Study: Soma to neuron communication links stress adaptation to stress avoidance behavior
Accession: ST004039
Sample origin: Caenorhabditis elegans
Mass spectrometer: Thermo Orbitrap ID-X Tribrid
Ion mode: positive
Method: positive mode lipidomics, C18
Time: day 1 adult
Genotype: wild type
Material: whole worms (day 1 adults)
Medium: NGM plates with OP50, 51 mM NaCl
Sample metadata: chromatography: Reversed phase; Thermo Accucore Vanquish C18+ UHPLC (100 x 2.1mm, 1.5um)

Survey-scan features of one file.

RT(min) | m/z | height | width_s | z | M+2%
3.56 | 352.3210 | 4.2e5 | 11 | - | -
3.56 | 337.2738 | 3.6e5 | 18 | - | -
3.56 | 854.5180 | 3.2e5 | 27 | - | -
3.56 | 926.5384 | 3.0e5 | 35 | 1 | -
3.56 | 431.3154 | 2.6e5 | 12 | - | -
3.56 | 531.9953 | 2.3e5 | 12 | - | -
3.56 | 455.3131 | 2.3e5 | 6 | - | -
3.56 | 910.5436 | 2.2e5 | 29 | - | -
3.56 | 658.5100 | 2.2e5 | 40 | - | -
3.59 | 786.4708 | 5.8e5 | 9 | 1 | -
3.59 | 314.2690 | 3.0e5 | 9 | - | -
3.59 | 722.4604 | 2.2e5 | 11 | - | -
3.59 | 335.2945 | 2.0e5 | 21 | - | -
3.59 | 446.3476 | 2.0e5 | 9 | - | -
3.59 | 901.5265 | 2.0e5 | 52 | - | -
3.59 | 824.5074 | 2.0e5 | 47 | - | -
3.59 | 746.9797 | 1.9e5 | 30 | 2 | -
3.61 | 662.4030 | 2.3e6 | 9 | 1 | -
3.61 | 648.4237 | 1.8e6 | 9 | 1 | -
3.61 | 664.4194 | 9.1e5 | 8 | 1 | -
3.61 | 650.4028 | 6.8e5 | 8 | 1 | -
3.61 | 608.3925 | 6.5e5 | 11 | 1 | -
3.61 | 712.4144 | 5.0e5 | 9 | 2 | -
3.61 | 528.4622 | 4.8e5 | 6 | - | -
3.61 | 614.4839 | 4.3e5 | 15 | 1 | -
3.61 | 798.4915 | 4.1e5 | 14 | 1 | -
3.61 | 647.4116 | 3.5e5 | 18 | - | -
3.61 | 846.5128 | 2.8e5 | 27 | - | -
3.61 | 836.5080 | 2.1e5 | 26 | - | -
3.61 | 1423.8210 | 2.1e5 | 6 | 1 | -
3.61 | 746.4601 | 2.1e5 | 20 | - | -
3.61 | 852.5022 | 2.0e5 | 30 | - | -
3.61 | 456.4047 | 2.0e5 | 47 | - | -
3.64 | 447.3104 | 2.2e6 | 8 | 1 | -
3.64 | 874.5226 | 1.2e6 | 24 | 1 | -
3.64 | 894.5487 | 7.8e5 | 43 | 1 | -
3.64 | 884.5282 | 6.1e5 | 43 | 1 | -
3.64 | 490.2904 | 5.2e5 | 6 | - | -
3.64 | 570.4578 | 5.1e5 | 23 | 1 | -
3.64 | 887.5471 | 3.7e5 | 41 | - | -
3.64 | 748.4757 | 3.7e5 | 11 | - | -
3.64 | 604.3611 | 3.3e5 | 14 | - | -
3.64 | 346.2952 | 3.0e5 | 6 | - | -
3.64 | 381.3362 | 2.7e5 | 38 | - | -
3.64 | 450.2978 | 2.6e5 | 9 | - | -
3.64 | 872.5287 | 2.6e5 | 36 | - | -
3.64 | 554.3450 | 2.1e5 | 8 | - | -
3.64 | 405.5241 | 2.0e5 | 14 | - | -
3.64 | 337.3100 | 1.9e5 | 17 | - | -
3.64 | 580.3603 | 1.9e5 | 6 | - | -
3.64 | 466.4253 | 1.8e5 | 18 | - | -
3.66 | 809.5395 | 1.7e6 | 14 | 2 | -
3.66 | 540.0289 | 1.2e6 | 12 | 3 | -
3.66 | 892.5326 | 1.2e6 | 43 | 1 | -
3.66 | 526.4313 | 7.0e5 | 24 | 1 | -
3.66 | 690.4340 | 6.8e5 | 11 | 1 | -
3.66 | 724.4549 | 5.1e5 | 11 | - | -
3.66 | 619.7462 | 4.1e5 | 8 | 3 | -
3.66 | 929.1157 | 3.1e5 | 8 | 2 | -
3.66 | 312.3624 | 2.8e5 | 6 | - | -
3.66 | 948.5447 | 2.6e5 | 23 | 1 | -
3.66 | 860.5287 | 2.4e5 | 23 | - | -
3.66 | 661.4272 | 2.4e5 | 32 | - | -
3.66 | 792.4813 | 1.9e5 | 11 | - | -
3.69 | 868.5332 | 1.3e6 | 44 | 1 | -
3.69 | 483.6467 | 1.3e6 | 14 | - | -
3.69 | 844.5394 | 7.4e5 | 9 | 2 | -
3.69 | 563.3640 | 6.7e5 | 6 | 3 | -
3.69 | 484.3154 | 4.3e5 | 14 | - | -
3.69 | 648.3872 | 2.9e5 | 15 | - | -
3.69 | 873.5096 | 2.6e5 | 55 | - | -
3.69 | 426.3942 | 2.5e5 | 38 | - | -
3.71 | 902.5387 | 1.1e6 | 30 | 1 | -
3.71 | 850.5229 | 7.5e5 | 20 | 1 | -
3.71 | 726.4711 | 6.4e5 | 14 | - | -
3.71 | 856.5112 | 2.8e5 | 17 | 1 | -
3.71 | 487.3609 | 2.1e5 | 9 | - | -
3.71 | 932.5490 | 2.1e5 | 24 | 1 | -
3.74 | 724.4102 | 2.2e6 | 8 | 1 | -
3.74 | 680.3475 | 1.9e6 | 6 | 1 | -
3.74 | 890.5168 | 1.8e6 | 27 | 1 | -
3.74 | 504.3895 | 1.5e6 | 8 | 1 | -
3.74 | 481.3135 | 1.4e6 | 8 | 1 | -
3.74 | 662.4393 | 1.4e6 | 11 | 1 | -
3.74 | 459.3317 | 1.3e6 | 6 | 1 | -
3.74 | 381.2999 | 1.2e6 | 8 | 1 | -
3.74 | 738.4260 | 1.1e6 | 6 | 1 | -
3.74 | 659.2874 | 1.1e6 | 6 | 1 | -
3.74 | 312.2897 | 1.0e6 | 8 | - | -
3.74 | 251.2369 | 9.7e5 | 11 | 1 | -
3.74 | 866.5177 | 7.6e5 | 35 | 1 | -
3.74 | 351.2894 | 7.6e5 | 15 | 1 | -
3.74 | 695.3583 | 7.5e5 | 8 | 1 | -
3.74 | 482.4051 | 7.2e5 | 20 | - | -
3.74 | 464.3136 | 6.4e5 | 6 | - | -
3.74 | 517.3845 | 6.2e5 | 6 | - | -
3.74 | 315.2318 | 5.2e5 | 6 | - | -
3.74 | 772.4757 | 4.4e5 | 8 | 1 | 48
3.74 | 396.3473 | 4.1e5 | 14 | - | -
3.74 | 708.4210 | 3.9e5 | 9 | - | -
3.74 | 842.5172 | 3.4e5 | 36 | 1 | -
3.74 | 502.3737 | 2.7e5 | 8 | - | -
3.74 | 438.3939 | 2.7e5 | 14 | - | -
3.74 | 860.4908 | 2.2e5 | 43 | - | -
3.74 | 546.4365 | 2.1e5 | 6 | - | -
3.74 | 379.3207 | 2.0e5 | 120 | - | -
3.74 | 870.5130 | 2.0e5 | 37 | - | -
3.74 | 566.3451 | 1.8e5 | 11 | - | -
3.74 | 744.4805 | 1.8e5 | 33 | - | -
3.76 | 622.4089 | 4.5e5 | 8 | - | -
3.76 | 812.5073 | 4.4e5 | 32 | 1 | -
3.76 | 353.3050 | 3.4e5 | 21 | - | -
3.76 | 428.3370 | 2.5e5 | 11 | - | -
3.76 | 404.3523 | 2.3e5 | 6 | - | -
3.76 | 368.3159 | 2.0e5 | 15 | - | -
3.76 | 756.4810 | 1.9e5 | 34 | - | -
3.79 | 492.3683 | 2.1e6 | 8 | 1 | -
3.79 | 320.2584 | 1.6e6 | 8 | 1 | -
3.79 | 1448.9254 | 1.3e6 | 14 | 1 | 44
3.79 | 483.9811 | 8.9e5 | 15 | - | -
3.79 | 466.3292 | 8.2e5 | 6 | - | -
3.79 | 464.3369 | 7.5e5 | 8 | - | -
3.79 | 505.3637 | 7.5e5 | 8 | 1 | -
3.79 | 886.5438 | 6.4e5 | 43 | - | -
3.79 | 283.2631 | 5.9e5 | 8 | - | -
3.79 | 736.4755 | 5.1e5 | 8 | 1 | -
3.79 | 722.4602 | 4.7e5 | 6 | - | -
3.79 | 800.4861 | 4.4e5 | 8 | 1 | -
3.79 | 638.4028 | 3.8e5 | 8 | - | -
3.79 | 750.4709 | 3.2e5 | 11 | - | -
3.79 | 828.5016 | 2.8e5 | 67 | 1 | -
3.79 | 802.5023 | 2.6e5 | 32 | 1 | -
3.79 | 362.9868 | 2.5e5 | 11 | - | -
3.79 | 726.9727 | 2.0e5 | 11 | - | -
3.79 | 881.5596 | 1.9e5 | 11 | - | -
3.81 | 558.3529 | 1.5e6 | 8 | 1 | -
3.81 | 469.2926 | 1.1e6 | 9 | 1 | -
3.81 | 315.2530 | 1.0e6 | 9 | - | -
3.81 | 818.4967 | 9.4e5 | 11 | 1 | -
3.81 | 876.5393 | 7.1e5 | 30 | 1 | -
3.81 | 698.4388 | 5.4e5 | 18 | 1 | -
3.81 | 311.2945 | 4.5e5 | 78 | - | -
3.81 | 904.5539 | 4.4e5 | 53 | 1 | -
3.81 | 522.3182 | 3.3e5 | 11 | - | -
3.81 | 478.4382 | 3.3e5 | 6 | - | -
3.81 | 534.4155 | 3.0e5 | 6 | - | -
3.81 | 592.3604 | 2.4e5 | 12 | - | -
3.81 | 784.4754 | 1.9e5 | 40 | - | -
3.81 | 874.5453 | 1.9e5 | 24 | - | -
3.84 | 634.4078 | 2.1e6 | 11 | 1 | -
3.84 | 1279.7786 | 1.7e6 | 8 | 1 | 36
3.84 | 415.3207 | 1.2e6 | 6 | 1 | -
3.84 | 838.5230 | 6.9e5 | 20 | 1 | -
3.84 | 644.3921 | 5.8e5 | 6 | 1 | -
3.84 | 688.4552 | 5.4e5 | 8 | 1 | -
3.84 | 338.3418 | 4.3e5 | 9 | - | -
3.84 | 938.5767 | 4.1e5 | 12 | 2 | -
3.84 | 427.2641 | 3.5e5 | 6 | 3 | -
3.84 | 355.3682 | 2.8e5 | 6 | - | -
3.84 | 592.7148 | 2.5e5 | 11 | - | -
3.84 | 330.3366 | 2.4e5 | 6 | - | -
3.84 | 626.0536 | 2.3e5 | 14 | 3 | -
3.84 | 377.3262 | 2.2e5 | 6 | - | -
3.84 | 356.3523 | 1.8e5 | 11 | - | -
3.86 | 712.4548 | 1.1e6 | 11 | 1 | -
3.86 | 856.5333 | 1.0e6 | 50 | 1 | -
3.86 | 407.2555 | 5.4e5 | 6 | - | -
3.86 | 660.4235 | 5.3e5 | 17 | - | -
3.86 | 354.3367 | 3.8e5 | 9 | - | -
3.86 | 888.5614 | 3.3e5 | 43 | 2 | -
3.86 | 730.4654 | 3.1e5 | 23 | - | -
3.86 | 896.5630 | 2.9e5 | 58 | 1 | -
3.86 | 470.3241 | 2.5e5 | 6 | - | -
3.86 | 890.5395 | 2.4e5 | 40 | - | -
3.86 | 882.0624 | 2.3e5 | 12 | - | -
3.86 | 577.3608 | 2.2e5 | 6 | - | -
3.86 | 786.4914 | 2.2e5 | 38 | - | -
3.86 | 672.5254 | 2.0e5 | 33 | - | -
3.86 | 608.3551 | 1.9e5 | 15 | - | -
3.86 | 898.5440 | 1.8e5 | 43 | - | -
3.86 | 827.5263 | 1.8e5 | 43 | - | -
3.89 | 674.4390 | 6.8e5 | 15 | 1 | -
3.89 | 704.4498 | 5.6e5 | 11 | 1 | -
3.89 | 594.3764 | 4.2e5 | 8 | - | -
3.89 | 522.3551 | 4.1e5 | 8 | - | -
3.89 | 796.9875 | 3.1e5 | 6 | - | -
3.89 | 299.2580 | 2.7e5 | 8 | - | -
3.89 | 480.3082 | 2.7e5 | 6 | - | -
3.89 | 900.5593 | 2.6e5 | 46 | - | -
3.89 | 800.5075 | 2.1e5 | 43 | - | -
3.89 | 817.5037 | 1.8e5 | 17 | - | -
3.89 | 650.4392 | 1.8e5 | 12 | - | -
3.92 | 454.3891 | 5.9e5 | 6 | 1 | -
3.92 | 1069.6816 | 4.7e5 | 8 | - | -
3.92 | 444.4047 | 3.4e5 | 9 | - | -
3.92 | 628.4995 | 2.6e5 | 17 | - | -
3.92 | 939.5801 | 2.3e5 | 11 | - | -
3.94 | 794.4970 | 3.7e5 | 23 | 1 | -
3.94 | 854.0029 | 3.6e5 | 12 | 2 | -
3.94 | 570.0056 | 1.9e5 | 8 | - | -
3.97 | 820.5127 | 5.1e5 | 32 | 1 | -
3.97 | 832.5123 | 4.9e5 | 11 | 1 | -
3.97 | 986.1317 | 4.8e5 | 5 | 2 | -
3.97 | 916.5545 | 4.7e5 | 38 | 1 | -
3.97 | 828.5387 | 4.7e5 | 36 | 1 | -
3.97 | 657.7568 | 4.3e5 | 5 | - | -
3.97 | 858.5495 | 4.1e5 | 24 | 1 | -
3.97 | 584.4733 | 4.1e5 | 14 | 1 | -
3.97 | 816.5009 | 3.4e5 | 32 | - | -
3.97 | 803.9950 | 2.2e5 | 11 | 2 | -
3.97 | 1071.2075 | 2.1e5 | 11 | - | -
3.97 | 714.1391 | 2.0e5 | 11 | - | -
3.99 | 676.4182 | 7.5e5 | 12 | 1 | -
3.99 | 678.4348 | 4.1e5 | 6 | 1 | -
3.99 | 554.1758 | 3.1e5 | 9 | - | -
3.99 | 371.1012 | 3.0e5 | 6 | - | -
3.99 | 592.3968 | 3.0e5 | 6 | - | -
3.99 | 764.4868 | 2.8e5 | 9 | - | -
3.99 | 454.3679 | 2.6e5 | 9 | - | -
3.99 | 256.2635 | 2.4e5 | 59 | - | -
3.99 | 762.4902 | 2.1e5 | 18 | - | -
4.02 | 326.3053 | 1.4e6 | 8 | - | -
4.02 | 508.3395 | 9.8e5 | 6 | - | -
4.02 | 714.4714 | 6.5e5 | 15 | 1 | -
4.02 | 632.3922 | 5.9e5 | 11 | 1 | -
4.02 | 540.4470 | 4.5e5 | 29 | - | -
4.02 | 878.5544 | 3.7e5 | 55 | 1 | -
4.02 | 832.5341 | 3.6e5 | 62 | 1 | -
4.02 | 512.4674 | 2.3e5 | 6 | - | -
4.04 | 452.3135 | 1.3e6 | 6 | - | -
4.04 | 353.3414 | 4.6e5 | 56 | - | -
4.04 | 826.5231 | 3.4e5 | 44 | - | -
4.04 | 782.4969 | 2.3e5 | 23 | 1 | -
4.04 | 431.3153 | 2.1e5 | 8 | - | -
4.07 | 726.4704 | 1.8e6 | 9 | 1 | -
4.07 | 852.5382 | 1.6e6 | 29 | 1 | -
4.07 | 347.2945 | 4.3e5 | 8 | - | -
4.07 | 329.2839 | 2.6e5 | 6 | - | -
4.07 | 568.3617 | 2.5e5 | 9 | - | -
4.07 | 424.4261 | 2.1e5 | 6 | - | -
4.09 | 523.3240 | 1.6e6 | 8 | 1 | -
4.09 | 331.2056 | 1.6e6 | 8 | 1 | -
4.09 | 951.1290 | 1.3e6 | 15 | 2 | -
4.09 | 559.3952 | 1.1e6 | 6 | 1 | -
4.09 | 448.3632 | 1.1e6 | 8 | 1 | -
4.09 | 453.3184 | 9.9e5 | 9 | 1 | -
4.09 | 634.4220 | 8.0e5 | 15 | 3 | -
4.09 | 501.3423 | 7.6e5 | 6 | - | -
4.09 | 872.5629 | 7.1e5 | 56 | 1 | -
4.09 | 830.5179 | 7.1e5 | 44 | - | -
4.09 | 588.4470 | 6.1e5 | 8 | 1 | -
4.09 | 496.4208 | 5.8e5 | 14 | - | -
4.09 | 814.5232 | 5.7e5 | 37 | 1 | -
4.09 | 441.3210 | 4.9e5 | 8 | - | -
4.09 | 431.3366 | 4.4e5 | 8 | - | -
4.09 | 535.3442 | 4.1e5 | 8 | - | -
4.09 | 476.0680 | 4.0e5 | 11 | - | -
4.09 | 384.3472 | 3.1e5 | 8 | - | -
4.09 | 544.3845 | 2.4e5 | 6 | - | -
4.09 | 381.2997 | 2.0e5 | 12 | - | -
4.09 | 882.5480 | 1.9e5 | 35 | - | -
4.12 | 578.0395 | 1.2e6 | 15 | 1 | -
4.12 | 454.3297 | 9.4e5 | 11 | - | -
4.12 | 413.3261 | 8.6e5 | 8 | - | -
4.12 | 578.7082 | 6.9e5 | 9 | - | -
4.12 | 1069.6817 | 6.3e5 | 8 | 1 | 35
4.12 | 504.3060 | 5.4e5 | 6 | - | -
4.12 | 676.4547 | 4.8e5 | 14 | 1 | -
4.12 | 442.3891 | 4.4e5 | 15 | - | -
4.12 | 476.3945 | 3.9e5 | 8 | - | -
4.12 | 476.3200 | 2.6e5 | 17 | - | -
4.12 | 440.4097 | 1.9e5 | 17 | - | -
4.12 | 770.4965 | 1.8e5 | 43 | 1 | -
4.14 | 700.4547 | 1.7e6 | 15 | 1 | -
4.14 | 728.4860 | 7.0e5 | 11 | 1 | -
4.14 | 452.3945 | 4.5e5 | 15 | - | -
4.14 | 454.4002 | 2.5e5 | 6 | - | -
4.17 | 900.5342 | 1.0e6 | 8 | 1 | -
4.17 | 508.3395 | 8.7e5 | 6 | - | -
4.17 | 843.5364 | 6.9e5 | 9 | - | -
4.17 | 1133.7211 | 5.1e5 | 6 | 1 | 29
4.17 | 411.3581 | 4.5e5 | 6 | - | -
4.17 | 831.5215 | 3.8e5 | 41 | - | -
4.17 | 450.7710 | 3.4e5 | 6 | - | -
4.17 | 567.3641 | 3.1e5 | 8 | 2 | -
4.17 | 816.5387 | 2.2e5 | 46 | - | -
4.17 | 658.4082 | 2.1e5 | 29 | - | -
4.19 | 880.5090 | 5.5e5 | 9 | 1 | -
4.19 | 509.3442 | 4.7e5 | 9 | - | -
4.19 | 862.5042 | 2.9e5 | 23 | 1 | -
4.19 | 504.3895 | 2.5e5 | 8 | - | -
4.19 | 738.4706 | 2.4e5 | 12 | - | -
4.19 | 1080.1660 | 2.0e5 | 17 | 2 | -
4.19 | 810.4919 | 2.0e5 | 59 | - | -
4.19 | 616.3666 | 1.8e5 | 6 | - | -
4.22 | 846.5493 | 5.2e5 | 32 | 1 | -
4.22 | 314.3054 | 2.8e5 | 9 | - | -
4.22 | 408.3683 | 2.3e5 | 9 | - | -
4.22 | 860.5653 | 2.2e5 | 21 | 1 | -
4.22 | 684.4235 | 2.1e5 | 6 | - | -
4.22 | 750.4910 | 2.1e5 | 6 | - | -
4.24 | 578.3740 | 1.2e6 | 15 | - | -
4.24 | 478.3291 | 3.2e5 | 6 | - | -
4.24 | 433.7814 | 3.0e5 | 14 | - | -
4.24 | 778.5028 | 2.3e5 | 14 | 1 | -
4.27 | 521.6572 | 7.9e5 | 6 | 3 | -
4.27 | 415.3207 | 4.0e5 | 8 | - | -
4.27 | 480.4158 | 3.0e5 | 6 | - | -
4.27 | 702.4709 | 2.8e5 | 11 | 1 | -
4.27 | 758.4969 | 2.5e5 | 15 | 1 | -
4.27 | 800.4862 | 2.0e5 | 12 | - | -
4.27 | 391.4948 | 1.9e5 | 6 | - | -
4.27 | 395.3518 | 1.8e5 | 12 | - | -
4.30 | 538.3867 | 7.8e5 | 9 | 1 | -
4.30 | 606.3761 | 4.0e5 | 9 | 1 | -
4.30 | 890.5162 | 3.5e5 | 15 | 1 | -
4.30 | 331.2057 | 3.1e5 | 6 | - | -
4.30 | 842.5541 | 2.3e5 | 53 | 1 | -
4.30 | 718.4653 | 1.9e5 | 29 | - | -
4.32 | 834.5280 | 1.4e6 | 21 | 1 | -
4.32 | 830.5542 | 4.0e5 | 21 | 1 | -
4.32 | 752.1495 | 2.2e5 | 6 | 3 | -
4.35 | 796.5123 | 7.7e5 | 21 | 1 | -
4.35 | 816.5176 | 6.3e5 | 11 | 1 | -
4.35 | 398.3993 | 2.7e5 | 8 | - | -
4.35 | 1127.7212 | 2.4e5 | 8 | 2 | -
4.35 | 995.5927 | 2.3e5 | 8 | 2 | -
4.37 | 840.5386 | 5.2e5 | 46 | 1 | -
4.37 | 608.3924 | 3.8e5 | 8 | - | -
4.37 | 792.5386 | 2.2e5 | 18 | 1 | -
4.40 | 399.3105 | 9.9e5 | 8 | - | -
4.40 | 510.3917 | 5.9e5 | 8 | - | -
4.40 | 444.3684 | 4.3e5 | 8 | - | -
4.40 | 431.3842 | 2.3e5 | 26 | - | -
4.42 | 672.4234 | 1.9e5 | 5 | - | -
4.45 | 874.5802 | 4.5e5 | 15 | 1 | -
4.45 | 355.2268 | 4.0e5 | 6 | - | -
4.45 | 468.4047 | 3.2e5 | 8 | - | -
4.45 | 804.5179 | 1.7e5 | 35 | 1 | -
4.47 | 860.5433 | 2.2e6 | 21 | 1 | -
4.47 | 822.5286 | 4.6e5 | 29 | 1 | -
4.50 | 766.5016 | 1.1e6 | 8 | 1 | -
4.50 | 884.5645 | 6.9e5 | 73 | - | -
4.50 | 488.3113 | 6.5e5 | 6 | - | -
4.50 | 646.4076 | 5.4e5 | 6 | 1 | -
4.50 | 510.4364 | 2.5e5 | 6 | - | -
4.50 | 882.5250 | 2.3e5 | 20 | - | -
4.52 | 492.3446 | 3.6e5 | 5 | - | -
4.52 | 371.3057 | 2.2e5 | 6 | - | -
4.55 | 740.4861 | 7.7e5 | 9 | 1 | -
4.55 | 856.5681 | 4.2e5 | 53 | 1 | -
4.55 | 546.8627 | 2.4e5 | 14 | 2 | -
4.55 | 886.5787 | 2.0e5 | 62 | - | -
4.55 | 754.5015 | 1.9e5 | 32 | - | -
4.57 | 496.3398 | 1.7e6 | 8 | 1 | -
4.57 | 490.3269 | 7.0e5 | 8 | - | -
4.57 | 784.5124 | 5.2e5 | 15 | 1 | -
4.57 | 802.5594 | 4.4e5 | 20 | 1 | -
4.57 | 340.3210 | 4.3e5 | 6 | - | -
4.57 | 858.5493 | 3.0e5 | 49 | - | -
4.57 | 340.3573 | 2.8e5 | 6 | - | -
4.57 | 547.1135 | 2.7e5 | 12 | 2 | -
4.60 | 842.5328 | 1.9e6 | 37 | 1 | -
4.60 | 1008.1448 | 1.5e6 | 8 | 2 | -
4.60 | 382.3680 | 1.3e6 | 6 | - | -
4.60 | 399.3105 | 1.1e6 | 8 | 1 | -
4.60 | 854.5540 | 1.0e6 | 52 | 1 | -
4.60 | 672.4326 | 8.7e5 | 8 | 3 | -
4.60 | 818.5547 | 6.2e5 | 17 | 1 | -
4.60 | 810.5280 | 5.9e5 | 18 | 1 | -
4.60 | 1092.7185 | 5.2e5 | 12 | 2 | -
4.60 | 728.8144 | 4.8e5 | 12 | 3 | -
4.60 | 504.5760 | 3.1e5 | 8 | 2 | -
4.60 | 792.5186 | 2.9e5 | 12 | 1 | -
4.60 | 864.5147 | 2.8e5 | 12 | 1 | -
4.60 | 421.2925 | 2.7e5 | 6 | - | -
4.60 | 1352.8605 | 2.5e5 | 8 | 1 | -
4.60 | 677.9340 | 2.1e5 | 8 | 2 | -
4.62 | 564.4022 | 5.7e5 | 6 | 1 | -
4.62 | 504.8269 | 2.4e5 | 18 | - | -
4.62 | 1222.2570 | 1.8e5 | 17 | - | -
4.65 | 870.5488 | 2.0e6 | 67 | 1 | -
4.65 | 474.3135 | 8.6e5 | 8 | 1 | -
4.65 | 742.5024 | 3.3e5 | 9 | 1 | -
4.65 | 628.1948 | 2.5e5 | 9 | 1 | 61
4.65 | 532.3662 | 2.4e5 | 6 | - | -
4.65 | 561.4181 | 2.3e5 | 6 | - | -
4.65 | 768.5174 | 2.3e5 | 23 | 1 | -
4.68 | 519.3711 | 5.3e5 | 6 | - | -
4.68 | 885.3670 | 3.1e5 | 6 | 1 | -
4.68 | 385.2374 | 2.8e5 | 6 | - | -
4.68 | 395.3883 | 2.8e5 | 53 | - | -
4.68 | 930.4257 | 2.5e5 | 6 | - | -
4.70 | 902.3944 | 8.3e5 | 8 | 1 | 21
4.70 | 760.5122 | 2.2e5 | 17 | - | -
4.70 | 592.3976 | 2.0e5 | 5 | - | -
4.73 | 456.4047 | 4.8e5 | 9 | - | -
4.75 | 786.5285 | 2.5e5 | 55 | 1 | -
4.75 | 775.5314 | 2.0e5 | 41 | - | -
4.78 | 818.5333 | 1.5e6 | 14 | 1 | -
